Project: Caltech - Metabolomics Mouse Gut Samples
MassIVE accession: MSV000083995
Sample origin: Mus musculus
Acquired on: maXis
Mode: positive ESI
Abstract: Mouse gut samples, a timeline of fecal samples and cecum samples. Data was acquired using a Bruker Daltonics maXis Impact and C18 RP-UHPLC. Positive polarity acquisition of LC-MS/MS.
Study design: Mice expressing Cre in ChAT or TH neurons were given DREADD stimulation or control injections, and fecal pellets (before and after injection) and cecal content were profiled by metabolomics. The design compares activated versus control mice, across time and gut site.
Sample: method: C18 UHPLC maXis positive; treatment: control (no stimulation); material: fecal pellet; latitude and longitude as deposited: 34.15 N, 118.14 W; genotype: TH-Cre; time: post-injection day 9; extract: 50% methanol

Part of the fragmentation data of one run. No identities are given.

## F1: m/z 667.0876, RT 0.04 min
540.007   11
622.030   100
623.033   18

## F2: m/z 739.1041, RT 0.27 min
100.075   14
101.059   37
116.069   10
118.086   100
119.088   9
622.030   42
623.026   6

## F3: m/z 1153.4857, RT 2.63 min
100.074   8
190.107   100
191.111   12
218.067   49
286.090   13
304.103   10
328.099   11
346.114   18
364.125   23
1153.481   23

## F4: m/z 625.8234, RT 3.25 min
186.088   5
477.988   6
478.997   5
540.005   9
541.011   9
622.027   40
623.031   100
624.035   18

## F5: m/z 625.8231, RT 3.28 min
540.005   9
541.012   6
622.030   32
623.031   100
624.033   24

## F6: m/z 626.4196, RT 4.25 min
478.998   4
541.008   11
623.032   100
624.037   23

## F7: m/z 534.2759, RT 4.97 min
411.227   11
429.232   32
430.228   11
447.241   96
448.248   19
465.254   100
466.255   32
483.261   34
493.246   15
511.253   17

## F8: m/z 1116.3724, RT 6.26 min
495.345   28
496.349   12
644.011   100
645.010   20
646.023   5

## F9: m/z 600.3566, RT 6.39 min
559.330   16
560.343   8
575.306   4
577.342   100
578.347   36
579.350   7
595.351   21
596.355   11

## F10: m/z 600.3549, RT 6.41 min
559.332   35
560.332   12
575.282   7
577.342   100
578.339   48
579.328   8
595.354   29
596.360   13
597.358   5

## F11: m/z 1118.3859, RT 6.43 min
497.362   49
498.366   14
499.357   5
644.011   100
645.014   17

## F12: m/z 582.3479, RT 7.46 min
479.351   5
541.276   4
541.323   25
542.329   9
559.332   100
560.336   34
561.338   9
577.339   36
578.343   14
579.351   5

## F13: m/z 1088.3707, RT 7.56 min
467.349   67
468.356   20
644.008   100
644.996   7
646.007   6

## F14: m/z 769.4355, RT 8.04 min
225.113   5
295.158   9
313.122   4
497.276   12
498.274   8
567.319   5
681.382   17
769.438   100

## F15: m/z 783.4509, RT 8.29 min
313.132   3
409.223   4
497.270   3
511.300   3
581.333   3
585.289   3
681.383   4
695.388   3
696.403   3
783.448   100

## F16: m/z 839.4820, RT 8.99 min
295.155   5
727.847   5
839.476   100

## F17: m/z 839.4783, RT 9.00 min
107.086   2
295.156   3
383.174   2
479.258   4
567.314   6
641.316   2
751.432   3
839.478   100

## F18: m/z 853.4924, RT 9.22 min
295.148   1
309.167   2
383.176   1
479.261   2
567.316   2
581.325   3
582.328   2
751.418   2
765.433   2
853.492   100

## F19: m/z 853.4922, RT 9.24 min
295.151   3
309.171   2
479.258   3
493.277   2
567.317   3
581.336   3
669.346   2
765.436   3
766.442   2
853.493   100

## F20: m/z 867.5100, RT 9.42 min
309.169   2
479.253   1
493.274   2
581.335   4
582.347   2
595.351   2
669.342   2
765.441   3
867.507   100

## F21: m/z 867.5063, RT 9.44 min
309.166   2
397.192   2
479.271   2
493.282   2
581.329   5
595.342   3
669.343   2
765.442   5
779.467   2
867.507   100

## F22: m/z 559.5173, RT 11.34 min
557.436   4
559.518   100

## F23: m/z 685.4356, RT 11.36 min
559.517   1
685.435   100

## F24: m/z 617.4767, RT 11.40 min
329.964   7
393.958   5
455.980   6
477.990   5
540.004   13
559.520   100
560.517   31
561.527   9

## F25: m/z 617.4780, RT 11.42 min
393.972   6
477.986   8
540.005   26
558.016   9
559.519   100
560.524   31
615.586   12

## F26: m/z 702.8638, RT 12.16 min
90.976   9
158.964   31
159.969   4
226.952   100
227.959   4
294.940   5
362.927   26
430.907   6
